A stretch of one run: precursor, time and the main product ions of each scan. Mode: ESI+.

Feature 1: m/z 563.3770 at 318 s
- 563.375: 100
- 184.072: 26
- 104.107: 8
- 503.217: 7
- 542.326: 5
- 185.077: 5
- 322.889: 4
- 428.851: 3
- 561.361: 3
- 426.829: 2
- 449.818: 2
- 543.316: 2
- 471.179: 2

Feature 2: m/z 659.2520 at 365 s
- 497.197: 100
- 479.186: 47
- 498.199: 19
- 480.186: 15
- 499.204: 7
- 343.193: 7
- 184.072: 5

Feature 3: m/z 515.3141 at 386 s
- 459.248: 100
- 104.107: 70
- 313.273: 28
- 478.330: 17
- 146.982: 16
- 460.251: 15
- 515.315: 10
- 86.097: 9
- 184.073: 8
- 485.778: 7
- 479.333: 5
- 314.277: 5
- 449.196: 4
- 216.978: 4

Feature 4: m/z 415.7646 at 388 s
- 184.073: 100
- 104.107: 47
- 335.190: 29
- 331.214: 24
- 167.044: 22
- 131.000: 18
- 277.154: 18
- 240.099: 18
- 353.199: 18
- 228.977: 16
- 112.991: 15
- 216.977: 15
- 158.040: 15
- 296.056: 14

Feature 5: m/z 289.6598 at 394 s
- 184.073: 100
- 104.108: 96
- 216.978: 44
- 256.005: 38
- 131.001: 36
- 172.952: 35
- 125.001: 33
- 228.978: 30
- 112.992: 27
- 190.961: 26
- 240.098: 26
- 198.965: 23
- 86.097: 20
- 136.930: 19

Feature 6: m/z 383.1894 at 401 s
- 365.178: 100
- 383.188: 51
- 366.183: 23
- 227.060: 18
- 209.050: 11
- 97.968: 9
- 273.084: 5
- 313.109: 5
- 205.041: 5
- 141.023: 4
- 283.263: 4

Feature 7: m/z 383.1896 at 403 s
- 365.179: 100
- 383.192: 54
- 361.224: 32
- 343.212: 28
- 366.183: 25
- 211.026: 14
- 337.202: 11
- 229.038: 11
- 209.047: 10
- 359.192: 10
- 325.205: 9
- 115.977: 9
- 283.268: 8
- 141.021: 8

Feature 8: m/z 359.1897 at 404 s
- 359.190: 100
- 341.180: 79
- 342.182: 15
- 254.082: 7
- 265.075: 7
- 183.032: 7
- 247.066: 6
- 146.995: 6
- 201.043: 6
- 229.042: 5
- 236.073: 5
- 148.005: 5
- 202.051: 5
- 128.986: 5

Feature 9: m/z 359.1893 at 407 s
- 359.189: 100
- 341.179: 79
- 342.182: 13
- 265.076: 9
- 254.083: 8
- 201.043: 8
- 247.063: 7
- 146.996: 5
- 165.005: 5
- 97.967: 4
- 241.073: 4
- 266.081: 4
- 343.190: 4
- 214.050: 4

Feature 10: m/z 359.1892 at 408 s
- 359.189: 100
- 341.179: 82
- 217.040: 15
- 201.041: 14
- 342.180: 12
- 343.192: 11
- 86.098: 9
- 211.030: 9
- 265.075: 8
- 165.006: 8
- 110.977: 7
- 235.047: 7
- 146.995: 7
- 229.049: 6

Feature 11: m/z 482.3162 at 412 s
- 283.263: 100
- 284.266: 20
- 341.304: 14
- 482.314: 4

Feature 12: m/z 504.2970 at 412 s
- 283.263: 100
- 504.298: 25
- 284.267: 24
- 102.092: 10
- 380.315: 6
- 341.307: 4

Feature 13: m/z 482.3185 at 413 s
- 283.263: 100
- 341.305: 21
- 284.266: 20
- 342.308: 6
- 482.315: 4

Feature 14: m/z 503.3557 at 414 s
- 503.356: 100
- 283.263: 30
- 284.267: 6
- 102.091: 4
- 380.313: 2
- 341.306: 2
- 184.073: 1

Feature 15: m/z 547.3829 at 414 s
- 547.383: 100
- 341.305: 21
- 146.981: 15
- 461.265: 15
- 487.280: 10
- 184.074: 6
- 207.997: 5
- 342.310: 5
- 443.255: 3
- 488.283: 3
- 462.268: 3
- 477.228: 2
- 86.097: 2
- 164.992: 2

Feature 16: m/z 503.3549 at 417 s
- 503.355: 100
- 283.262: 19
- 284.266: 4
- 341.307: 2
- 102.092: 2
- 451.204: 2
- 461.260: 2
- 433.193: 1
- 184.073: 1
- 380.312: 1

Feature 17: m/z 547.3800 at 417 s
- 547.381: 100
- 341.305: 18
- 146.981: 14
- 461.264: 11
- 487.280: 10
- 184.074: 4
- 342.306: 4
- 207.998: 4
- 488.283: 3
- 443.258: 2
- 462.268: 2
- 477.228: 1
- 195.001: 1
- 86.098: 1

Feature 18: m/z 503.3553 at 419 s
- 461.264: 100
- 503.355: 60
- 341.305: 32
- 462.267: 19
- 443.253: 12
- 195.001: 11
- 342.306: 7
- 477.227: 6
- 120.966: 5
- 381.296: 4

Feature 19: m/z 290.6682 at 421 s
- 184.074: 100
- 104.106: 46
- 216.977: 32
- 149.011: 23
- 131.001: 20
- 198.969: 18
- 172.953: 18
- 112.991: 17
- 228.979: 17
- 190.962: 16
- 136.930: 16
- 139.031: 16
- 180.954: 13
- 86.099: 12

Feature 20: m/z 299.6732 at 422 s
- 184.073: 100
- 104.107: 49
- 154.941: 47
- 190.962: 43
- 172.951: 42
- 228.978: 38
- 136.931: 34
- 216.978: 33
- 112.991: 27
- 210.968: 26
- 149.012: 24
- 131.002: 24
- 198.968: 21
- 180.956: 18

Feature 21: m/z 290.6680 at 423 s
- 184.072: 100
- 104.107: 63
- 216.980: 31
- 172.951: 29
- 86.098: 23
- 228.979: 23
- 112.991: 20
- 131.001: 20
- 198.966: 19
- 149.012: 18
- 154.941: 17
- 180.958: 17
- 190.962: 16
- 124.999: 14

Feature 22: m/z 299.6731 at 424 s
- 184.073: 100
- 172.952: 56
- 154.942: 52
- 228.979: 51
- 104.107: 49
- 190.962: 47
- 136.931: 41
- 216.978: 29
- 112.991: 26
- 131.001: 24
- 210.968: 23
- 198.968: 21
- 180.956: 19
- 149.012: 16

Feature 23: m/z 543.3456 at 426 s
- 487.280: 100
- 104.107: 66
- 341.305: 23
- 146.982: 16
- 488.283: 14
- 506.361: 13
- 543.346: 9
- 86.097: 9
- 184.073: 8
- 513.810: 6
- 477.227: 5
- 507.364: 4
- 342.309: 4

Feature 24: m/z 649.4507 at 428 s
- 184.073: 100
- 649.450: 86
- 185.075: 6
- 646.407: 4

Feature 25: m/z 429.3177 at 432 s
- 429.318: 100
- 387.221: 10
- 369.209: 8
- 309.277: 7
- 184.072: 5
- 303.183: 3
- 109.102: 2
- 426.356: 2
- 370.214: 2
- 388.222: 2
- 190.962: 2
- 405.238: 2
- 163.014: 1
- 250.941: 1

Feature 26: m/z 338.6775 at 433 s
- 283.263: 100
- 233.067: 25
- 215.059: 17
- 184.073: 17
- 154.941: 11
- 207.017: 11
- 189.006: 10
- 308.906: 9
- 172.951: 9
- 190.961: 9
- 228.977: 8
- 163.015: 7
- 124.999: 6
- 136.928: 6

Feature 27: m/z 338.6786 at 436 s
- 283.263: 100
- 233.070: 20
- 184.071: 14
- 215.059: 11
- 124.999: 10
- 163.016: 10
- 170.998: 10
- 207.017: 10
- 216.980: 8
- 86.096: 5
- 308.907: 5
- 190.964: 5
- 189.006: 5
- 172.950: 5

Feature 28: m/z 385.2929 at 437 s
- 385.293: 100
- 283.263: 62
- 284.265: 17
- 201.041: 6
- 154.940: 5
- 373.222: 4
- 163.015: 4
- 125.000: 4
- 217.103: 3
- 232.931: 3
- 145.102: 3
- 263.098: 3
- 273.102: 3
- 250.944: 3

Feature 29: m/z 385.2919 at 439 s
- 385.293: 100
- 283.263: 70
- 284.264: 19
- 163.014: 8
- 172.952: 6
- 184.074: 6
- 125.000: 6
- 332.892: 6
- 297.283: 5
- 355.213: 5
- 240.095: 5
- 104.108: 4
- 324.329: 4

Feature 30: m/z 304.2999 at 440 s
- 304.299: 100
- 80.049: 16
- 190.960: 12
- 154.940: 10
- 184.075: 10
- 136.929: 7
- 172.952: 6
- 216.979: 4
- 112.993: 4

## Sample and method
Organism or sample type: Mus musculus
Instrument: impact
Preparation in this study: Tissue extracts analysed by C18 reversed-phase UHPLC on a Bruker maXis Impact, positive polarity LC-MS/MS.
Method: C18 RP-UHPLC positive maXis Impact
Material: vagina
MassIVE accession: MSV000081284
